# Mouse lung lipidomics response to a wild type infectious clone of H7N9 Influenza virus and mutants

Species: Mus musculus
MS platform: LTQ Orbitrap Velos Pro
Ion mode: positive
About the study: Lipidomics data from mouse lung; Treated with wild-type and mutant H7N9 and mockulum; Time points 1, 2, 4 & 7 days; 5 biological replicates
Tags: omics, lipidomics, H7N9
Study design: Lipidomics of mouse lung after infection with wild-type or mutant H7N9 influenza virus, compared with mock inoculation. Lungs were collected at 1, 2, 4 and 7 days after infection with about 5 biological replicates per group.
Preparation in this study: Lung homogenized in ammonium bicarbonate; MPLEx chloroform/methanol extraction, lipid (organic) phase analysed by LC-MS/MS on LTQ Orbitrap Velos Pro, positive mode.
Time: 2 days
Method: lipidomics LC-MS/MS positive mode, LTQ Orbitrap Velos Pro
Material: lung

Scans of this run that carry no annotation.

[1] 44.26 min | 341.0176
111.1388 99
123.1239 158
137.0946 89
151.1539 56
165.2055 66
265.2682 70
267.2446 328
281.1884 116
285.2954 433
299.3004 80
322.3342 118
323.2727 287
325.0171 999
326.1250 79

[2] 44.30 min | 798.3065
183.9237 57
429.1531 41
553.6158 47
577.8292 62
578.5520 390
579.5543 570
580.5408 999
581.6198 208
603.6044 85
613.5240 48
625.5632 49
626.6263 35
779.5781 40
780.6675 83

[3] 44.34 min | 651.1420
159.1058 130
171.0609 149
173.0444 135
221.1200 193
267.3278 125
293.2688 179
341.2747 999
367.3293 248
429.1957 128
489.1732 270
593.3674 197
594.3770 347
595.4422 189
633.4890 341

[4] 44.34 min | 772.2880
95.0852 21
109.0997 23
184.0717 36
195.0019 999
196.0052 131
197.0059 91
228.2804 20
313.2796 21
577.5126 24
578.5190 73
579.5240 105
601.4931 23
652.2061 21
718.2279 25

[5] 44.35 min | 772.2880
194.9456 999
195.9554 106
564.1012 35
577.6283 78
578.5818 731
579.5574 269
599.5989 141
600.5675 915
601.5405 348
602.5939 269
618.6086 100
619.6072 46
754.7479 41
755.6481 49

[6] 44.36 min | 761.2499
184.1351 999
281.1508 192
281.9967 201
415.2723 174
432.1715 252
504.2750 231
506.2484 224
587.3753 227
589.6531 214
594.2973 210
684.3816 182
726.2877 222
742.5804 275
743.5469 750

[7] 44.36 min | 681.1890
149.0441 95
163.0597 265
181.0702 71
184.0723 34
221.0833 73
225.0419 63
237.0781 999
239.0938 29
281.0500 81
285.0086 31
299.0604 102
311.0970 55
355.0684 62
359.0273 22

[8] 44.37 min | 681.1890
162.9717 106
207.0045 77
223.0599 10
237.0578 999
281.0035 19
311.0807 134
355.0406 29
385.0919 102
429.0992 32
459.1154 99
503.1238 12
662.5566 75
663.5291 33

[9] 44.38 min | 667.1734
311.2209 46
355.0220 59
429.1040 184
445.0842 60
482.5195 45
494.4057 51
520.2695 42
543.5251 107
585.6238 42
603.6509 51
621.4271 227
622.3098 999
648.6046 82
649.5189 260

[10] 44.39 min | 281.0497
147.1295 38
149.1507 45
151.1155 52
165.1545 80
179.1956 74
185.1057 34
193.1992 63
217.2106 70
221.0949 214
223.1691 73
235.1955 148
238.2003 37
263.1567 999
264.1617 99

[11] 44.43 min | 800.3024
100.1118 999
101.1149 51
184.0722 262
219.1727 119
234.1592 53
298.3543 44
363.1768 72
431.3778 43
607.3963 44
608.8531 42
705.1149 48
718.2197 78
731.9935 41
760.0933 38

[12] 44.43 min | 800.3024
184.1578 100
307.1813 228
363.2227 563
364.1575 135
470.3937 108
525.4741 245
526.3331 109
581.4865 764
582.3894 398
627.6119 108
742.6224 164
743.6285 566
744.5558 999
782.6526 426
